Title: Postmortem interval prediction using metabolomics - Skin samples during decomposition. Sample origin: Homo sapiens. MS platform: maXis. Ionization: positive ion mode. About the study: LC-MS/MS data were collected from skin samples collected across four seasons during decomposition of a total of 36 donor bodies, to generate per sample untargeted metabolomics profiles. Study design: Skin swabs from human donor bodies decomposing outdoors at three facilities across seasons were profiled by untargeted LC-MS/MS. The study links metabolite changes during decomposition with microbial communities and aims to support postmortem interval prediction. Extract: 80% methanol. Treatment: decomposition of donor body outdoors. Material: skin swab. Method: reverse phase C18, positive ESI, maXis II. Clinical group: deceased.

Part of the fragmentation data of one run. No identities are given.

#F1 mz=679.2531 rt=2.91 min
179.062=6,181.049=8,337.099=62,338.102=16,339.067=6,340.031=5,365.133=100,366.106=13,366.144=18,367.155=9

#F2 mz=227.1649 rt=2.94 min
105.020=26,109.108=31,119.089=18,123.082=20,125.087=20,173.137=17,191.148=18,208.112=20,209.151=100,210.112=18

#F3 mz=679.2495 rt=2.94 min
231.220=4,318.079=5,337.105=48,338.115=4,339.099=6,365.073=12,365.135=100,366.136=16,367.142=7,368.079=4

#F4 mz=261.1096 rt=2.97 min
99.048=14,171.098=14,189.101=46,207.128=18,209.153=48,227.130=94,227.163=100,243.120=19,245.138=100,261.113=54

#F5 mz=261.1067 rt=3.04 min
161.098=12,191.121=13,197.103=13,197.122=11,203.056=15,203.136=16,207.120=19,227.080=14,234.116=12,261.106=100

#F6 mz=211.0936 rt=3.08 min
85.065=2,98.070=2,105.030=7,106.035=2,149.058=18,151.116=2,166.120=2,177.030=2,193.123=2,211.092=100

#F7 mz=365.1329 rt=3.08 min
121.062=4,143.076=4,206.146=5,246.093=4,249.114=5,263.059=4,327.238=4,349.185=6,363.161=5,365.131=100

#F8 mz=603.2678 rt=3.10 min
209.037=3,227.056=18,245.062=15,263.076=24,264.082=4,415.075=4,415.162=100,416.164=17,417.164=7,433.178=6

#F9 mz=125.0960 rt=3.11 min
83.083=10,97.084=9,97.100=14,107.080=10,125.092=100

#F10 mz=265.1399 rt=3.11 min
138.107=12,162.097=13,163.104=15,205.087=13,209.118=21,231.097=12,235.092=14,247.133=25,249.149=14,265.140=100

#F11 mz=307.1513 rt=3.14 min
145.097=9,163.099=12,165.075=10,165.095=13,171.120=8,173.140=17,223.117=11,290.088=11,305.120=12,307.147=100

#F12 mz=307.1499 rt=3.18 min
146.969=31,184.124=22,234.958=20,263.178=25,289.152=26,291.102=24,291.134=96,291.199=20,305.151=40,307.150=100

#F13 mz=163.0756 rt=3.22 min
105.034=100,112.957=12

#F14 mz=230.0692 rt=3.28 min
105.034=95,149.053=54,150.063=70,160.990=29,179.003=53,197.014=84,211.101=25,212.098=41,215.022=100,230.067=27

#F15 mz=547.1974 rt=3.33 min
233.077=13,234.090=3,262.039=3,277.086=3,305.140=3,337.017=5,337.104=100,338.069=4,338.108=16,339.104=4

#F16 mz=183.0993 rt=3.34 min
93.071=29,99.946=100,123.050=84,161.100=84

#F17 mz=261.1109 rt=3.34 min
123.085=28,187.138=100,201.097=26,205.069=26,209.110=29,219.115=24,227.118=57,235.096=26,243.033=27,243.158=74

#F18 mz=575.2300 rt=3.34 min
213.099=4,233.076=9,261.118=8,302.127=4,337.105=12,365.036=5,365.080=8,365.134=100,366.076=4,366.139=17

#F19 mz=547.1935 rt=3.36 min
233.076=16,234.082=4,267.162=3,336.976=2,337.027=5,337.103=100,338.043=3,338.109=20,339.117=6,339.162=3

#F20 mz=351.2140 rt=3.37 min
105.029=53,135.083=54,149.061=52,151.097=49,173.089=69,183.057=54,231.081=74,317.111=56,333.181=100,349.210=97

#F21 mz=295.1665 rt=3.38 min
93.061=25,135.122=27,137.067=27,234.043=29,259.032=24,276.140=23,277.152=100,278.153=25,279.160=26,293.182=33

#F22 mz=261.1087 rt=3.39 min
123.068=10,125.104=25,137.066=18,169.063=23,245.147=10,261.105=100

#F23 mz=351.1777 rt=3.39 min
161.043=72,175.066=43,206.103=44,225.137=43,229.023=54,235.090=100,279.052=37,303.146=42,349.158=99,349.201=45

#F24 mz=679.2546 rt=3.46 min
337.108=49,338.110=9,338.220=5,341.128=4,363.175=5,365.069=7,365.134=100,366.069=4,366.139=27,367.138=7

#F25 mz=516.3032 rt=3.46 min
109.069=22,133.085=100,149.058=23,177.108=63,178.108=47,195.121=28,280.155=22,283.176=22,305.138=30,311.202=22

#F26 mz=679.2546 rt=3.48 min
181.053=6,335.172=7,337.034=5,337.104=65,338.108=22,343.091=6,365.137=100,366.137=24,366.227=5,367.147=7

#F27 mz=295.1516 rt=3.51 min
105.040=20,107.092=13,149.061=68,150.052=21,159.116=22,203.073=18,211.046=22,211.095=100,212.101=48,293.130=16

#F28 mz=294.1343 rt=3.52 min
95.089=18,119.087=19,123.068=22,149.058=100,150.067=16,181.083=27,181.115=17,211.095=95,212.102=29,277.180=19

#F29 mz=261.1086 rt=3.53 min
105.105=23,169.083=100,228.178=59,233.102=66,243.131=43,245.109=48,253.121=44,258.813=21

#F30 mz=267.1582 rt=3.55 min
109.083=59,133.089=50,169.049=55,181.123=55,183.085=100,231.137=84,249.145=49,249.194=56,265.140=54,265.250=90

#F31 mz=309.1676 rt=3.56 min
161.101=14,175.111=10,181.102=10,181.121=11,247.133=19,249.156=10,272.130=10,292.200=17,307.134=11,309.166=100

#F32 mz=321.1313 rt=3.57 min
110.042=3,140.114=9,251.019=6,285.067=4,305.139=7,321.135=100

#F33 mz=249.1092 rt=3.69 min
95.085=14,121.039=9,129.046=11,203.106=8,215.024=9,243.089=13,249.105=100

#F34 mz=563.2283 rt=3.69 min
213.095=12,237.134=11,249.113=17,251.134=11,337.020=18,337.102=100,339.095=12,353.153=15,363.178=12,490.303=17

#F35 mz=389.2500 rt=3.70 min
167.069=12,204.074=10,227.121=14,277.095=14,307.100=15,337.107=10,351.139=13,369.134=11,373.190=20,389.250=100

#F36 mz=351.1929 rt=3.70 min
87.047=50,95.087=42,147.116=44,149.047=45,166.082=39,213.116=48,248.109=51,333.292=100,349.153=54,349.193=40

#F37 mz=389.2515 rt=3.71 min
160.993=23,194.089=27,213.109=17,213.899=15,217.030=22,234.063=17,271.161=25,337.113=22,353.188=15,389.252=100

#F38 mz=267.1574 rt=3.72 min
129.044=64,183.103=43,197.009=54,205.071=44,236.128=56,248.084=62,249.036=38,249.149=100,251.109=42,265.134=73

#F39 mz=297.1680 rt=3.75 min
93.067=76,95.050=74,105.039=46,111.078=94,155.108=100,165.137=47,210.132=93,247.088=55,256.986=57,278.201=48

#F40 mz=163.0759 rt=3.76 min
105.032=24,145.060=7,149.000=4,163.072=100

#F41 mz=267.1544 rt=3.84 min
85.066=95,97.062=56,107.065=95,109.089=77,151.040=57,209.118=100,248.175=40

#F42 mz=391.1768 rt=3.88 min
95.053=8,101.872=8,149.019=10,217.141=19,231.121=22,245.140=10,355.209=14,373.208=36,389.200=7,391.172=100

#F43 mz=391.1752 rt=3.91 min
107.058=25,203.127=44,213.105=36,217.139=24,231.125=35,245.140=53,281.135=24,373.223=100,374.223=44,389.188=35

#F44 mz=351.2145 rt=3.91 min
108.053=27,119.034=27,171.119=31,181.092=25,231.098=32,291.119=41,309.205=28,349.147=24,349.195=53,351.210=100

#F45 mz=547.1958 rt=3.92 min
233.077=22,234.078=5,307.154=5,321.112=6,323.184=4,337.008=4,337.036=8,337.101=100,338.107=17,339.118=5

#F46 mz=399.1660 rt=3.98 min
149.059=100,155.110=19,161.056=20,189.080=32,193.094=23,197.116=19,233.108=33,293.109=28,337.125=19,383.242=25

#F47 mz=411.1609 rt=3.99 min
99.079=61,165.087=45,171.087=50,183.119=46,189.090=41,217.027=43,313.195=67,377.243=43,395.238=43,409.220=100

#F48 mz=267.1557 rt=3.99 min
101.060=41,107.082=45,133.109=50,137.101=66,149.094=46,163.103=48,181.036=47,231.140=60,233.139=100,249.161=43

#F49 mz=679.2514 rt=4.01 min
217.128=6,262.113=6,335.142=6,335.191=6,337.102=56,338.109=17,365.011=7,365.132=100,366.139=29,393.210=8

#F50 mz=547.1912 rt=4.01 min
137.051=18,233.078=20,251.168=18,261.099=21,309.087=18,309.173=16,329.157=15,337.055=46,337.101=100,338.111=23

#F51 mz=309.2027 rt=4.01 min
127.037=84,135.121=100,163.112=61,173.076=60,187.100=89,189.076=61,245.191=78,273.179=74,291.187=69,293.204=90

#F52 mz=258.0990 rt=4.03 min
105.035=34,106.042=29,160.992=41,161.996=21,163.077=100,164.078=82,179.004=53,197.005=72,215.020=77,240.129=32

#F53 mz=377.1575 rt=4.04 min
105.031=47,149.065=48,160.994=35,197.008=44,209.025=33,215.022=55,258.068=33,258.101=100,295.076=43,313.083=49

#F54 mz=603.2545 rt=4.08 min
243.100=4,261.110=19,262.116=4,278.191=5,337.112=3,365.060=6,365.136=100,366.136=22,367.154=5,367.210=3

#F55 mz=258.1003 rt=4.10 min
105.037=35,117.092=22,160.993=37,163.075=73,164.078=78,197.013=69,215.024=100,239.131=57,240.134=40,241.132=18

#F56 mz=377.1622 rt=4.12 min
106.020=20,136.058=17,149.063=46,179.001=27,191.058=16,215.024=20,227.108=14,258.097=100,295.046=17,313.094=42

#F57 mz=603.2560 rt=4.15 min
243.105=5,261.043=5,261.113=41,262.115=6,365.134=100,366.137=37,367.125=5,367.195=6,387.200=7,569.316=5

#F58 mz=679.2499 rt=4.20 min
243.109=3,337.092=28,338.060=4,338.105=13,353.164=3,365.134=100,366.076=4,366.140=25,367.195=5,369.174=4

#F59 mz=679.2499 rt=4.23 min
83.034=5,239.133=5,337.055=11,337.106=58,338.067=5,338.110=12,365.133=100,365.206=5,366.138=27,367.207=5

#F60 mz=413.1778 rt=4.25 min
149.060=100,175.112=13,176.083=10,193.084=21,194.080=12,203.093=18,295.083=11,307.122=34,334.220=11,377.227=15

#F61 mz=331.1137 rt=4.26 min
141.092=4,149.060=75,151.084=4,155.105=4,173.128=4,217.110=5,293.212=4,295.222=4,329.197=7,331.111=100

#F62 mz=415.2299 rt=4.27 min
97.100=9,125.098=16,157.098=7,171.104=9,175.098=12,189.110=32,227.133=19,295.142=7,397.207=7,415.228=100

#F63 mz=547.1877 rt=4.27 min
124.086=5,143.113=5,207.072=6,233.081=28,285.210=5,336.994=6,337.036=13,337.102=100,338.112=16,339.104=5

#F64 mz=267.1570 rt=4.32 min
121.104=13,125.018=17,139.070=17,150.045=14,174.099=15,199.138=17,221.082=13,223.139=13,247.094=15,267.154=100

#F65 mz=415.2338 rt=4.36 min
83.040=18,149.064=17,171.096=19,227.132=25,261.119=46,263.116=16,343.197=26,353.198=17,371.218=17,415.237=100

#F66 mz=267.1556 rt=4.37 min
113.099=100,118.057=73,209.085=66,221.044=42,239.139=84,249.150=56,249.187=83

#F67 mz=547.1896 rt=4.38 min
196.104=3,211.096=3,233.078=16,243.068=3,307.171=4,311.231=3,337.037=4,337.103=100,338.104=14,509.274=3

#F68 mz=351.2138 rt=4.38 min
81.073=8,100.079=8,163.063=12,166.053=10,211.095=7,275.138=8,331.236=10,344.167=8,349.217=11,351.212=100

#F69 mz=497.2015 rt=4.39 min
149.062=12,215.037=13,235.016=13,235.098=11,261.112=100,337.102=14,437.107=13,437.139=15,437.165=17,497.202=92

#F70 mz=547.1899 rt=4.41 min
149.060=5,231.145=5,233.076=35,261.098=5,279.308=5,301.160=5,337.098=100,338.102=14,339.116=5,363.166=6

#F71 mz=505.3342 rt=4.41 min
171.121=59,191.103=60,227.119=100,247.130=73,261.120=61,295.181=77,365.215=58,489.242=62,503.074=57,503.303=95

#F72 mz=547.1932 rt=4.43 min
97.069=3,233.079=11,234.080=4,240.120=5,307.183=4,336.980=5,337.104=100,338.062=4,338.112=15,545.312=4

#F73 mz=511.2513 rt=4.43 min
160.987=64,167.106=100,196.163=92,225.130=87,227.170=80,234.068=64,271.196=86,312.099=72,471.304=69,509.273=77

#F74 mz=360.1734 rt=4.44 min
105.037=14,107.046=7,131.109=7,163.024=8,163.076=100,164.078=20,179.078=7,213.110=7,241.114=7,344.215=7

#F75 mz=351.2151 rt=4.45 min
124.117=12,229.005=11,235.107=15,235.125=16,278.127=11,294.112=14,296.166=14,335.164=13,349.199=19,351.211=100

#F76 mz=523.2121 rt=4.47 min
105.033=8,233.073=9,337.108=9,343.159=11,403.168=10,463.194=31,464.197=8,521.321=8,521.356=8,523.211=100

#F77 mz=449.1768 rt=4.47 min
141.058=9,176.037=10,225.148=10,227.130=9,240.133=14,409.048=8,429.185=8,447.232=13,447.274=14,449.178=100

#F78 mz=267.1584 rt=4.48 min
121.056=20,191.060=19,203.066=19,209.054=23,221.163=16,223.097=24,232.031=17,249.075=17,249.142=27,267.155=100

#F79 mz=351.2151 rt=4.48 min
168.091=11,245.098=10,264.155=12,275.163=10,313.198=10,333.120=10,334.251=10,335.188=11,349.199=32,351.211=100

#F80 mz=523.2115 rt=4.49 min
201.117=4,285.184=4,337.089=8,403.172=5,463.184=11,464.181=5,520.286=5,521.305=6,521.362=6,523.212=100

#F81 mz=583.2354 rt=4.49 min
201.128=8,267.128=7,337.102=7,343.152=16,403.172=9,442.210=6,463.170=8,463.197=10,523.209=18,583.240=100

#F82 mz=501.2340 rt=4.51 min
95.051=20,97.058=16,151.077=17,202.125=18,233.080=31,259.101=25,261.107=100,301.058=24,351.157=16,465.286=19

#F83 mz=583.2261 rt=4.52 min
91.061=12,229.148=12,261.103=20,267.159=30,321.166=12,337.107=20,343.159=13,403.135=15,523.232=26,583.234=100

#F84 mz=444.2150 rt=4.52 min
125.086=32,133.099=46,163.071=82,181.047=34,217.137=51,233.077=100,243.120=33,262.157=34,322.175=33,429.225=52

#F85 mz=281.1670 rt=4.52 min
91.059=83,99.077=94,105.034=69,110.071=90,149.102=95,163.147=70,209.019=73,247.242=80,263.166=100,265.254=79

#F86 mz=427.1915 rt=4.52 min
149.059=100,163.074=33,223.141=29,240.111=24,246.168=22,327.018=21,351.138=33,351.208=23,409.189=24,425.235=22

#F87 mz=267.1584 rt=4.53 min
216.018=40,233.058=47,238.185=54,238.221=44,244.033=32,249.149=100,249.185=47,251.117=49,251.169=43,265.179=33

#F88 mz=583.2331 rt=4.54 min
201.130=31,223.109=10,267.154=11,403.151=20,463.189=31,523.208=38,524.220=13,581.183=13,581.374=10,583.228=100

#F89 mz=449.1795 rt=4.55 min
203.144=13,229.081=13,235.077=12,245.127=12,411.179=12,411.220=12,429.226=26,429.257=12,447.204=15,449.180=100

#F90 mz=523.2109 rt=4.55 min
163.063=25,233.076=23,285.108=28,311.156=26,330.034=27,337.112=27,343.150=24,507.252=26,521.265=45,523.215=100

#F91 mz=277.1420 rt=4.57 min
99.091=14,99.990=11,113.059=14,157.037=12,191.140=12,195.117=12,207.145=17,213.120=14,231.223=15,277.143=100

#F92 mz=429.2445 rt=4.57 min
95.039=22,111.115=19,125.097=18,163.057=28,204.037=18,271.218=17,315.220=17,367.222=17,411.228=22,429.247=100

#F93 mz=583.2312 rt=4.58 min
201.105=50,215.009=50,240.100=56,267.151=100,267.169=64,309.194=53,337.111=54,403.128=57,463.193=61,523.179=53

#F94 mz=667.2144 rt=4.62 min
173.083=9,177.093=6,245.157=7,337.104=51,338.095=15,338.189=6,351.189=7,353.042=12,353.095=100,354.098=18

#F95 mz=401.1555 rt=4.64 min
163.076=49,201.123=39,211.101=33,231.112=39,249.046=33,267.096=37,399.219=39,399.251=34,399.293=34,401.156=100

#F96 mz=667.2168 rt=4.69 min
317.193=4,335.145=4,335.175=5,337.103=100,338.100=12,339.109=7,352.981=4,353.097=55,354.097=10,609.254=5

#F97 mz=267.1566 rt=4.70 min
95.077=19,135.077=15,164.153=17,184.181=14,203.154=15,217.141=15,251.124=9,251.157=15,251.202=34,267.153=100

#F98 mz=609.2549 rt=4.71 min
227.131=14,261.111=14,263.032=14,266.030=13,429.185=15,489.210=17,549.222=25,607.273=20,607.383=14,609.247=100

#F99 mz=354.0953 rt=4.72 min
155.110=61,167.094=73,182.111=42,191.091=46,222.044=57,233.063=38,261.198=72,275.078=42,296.156=39,352.217=100

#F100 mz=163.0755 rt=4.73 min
104.995=5,105.035=39,163.078=100
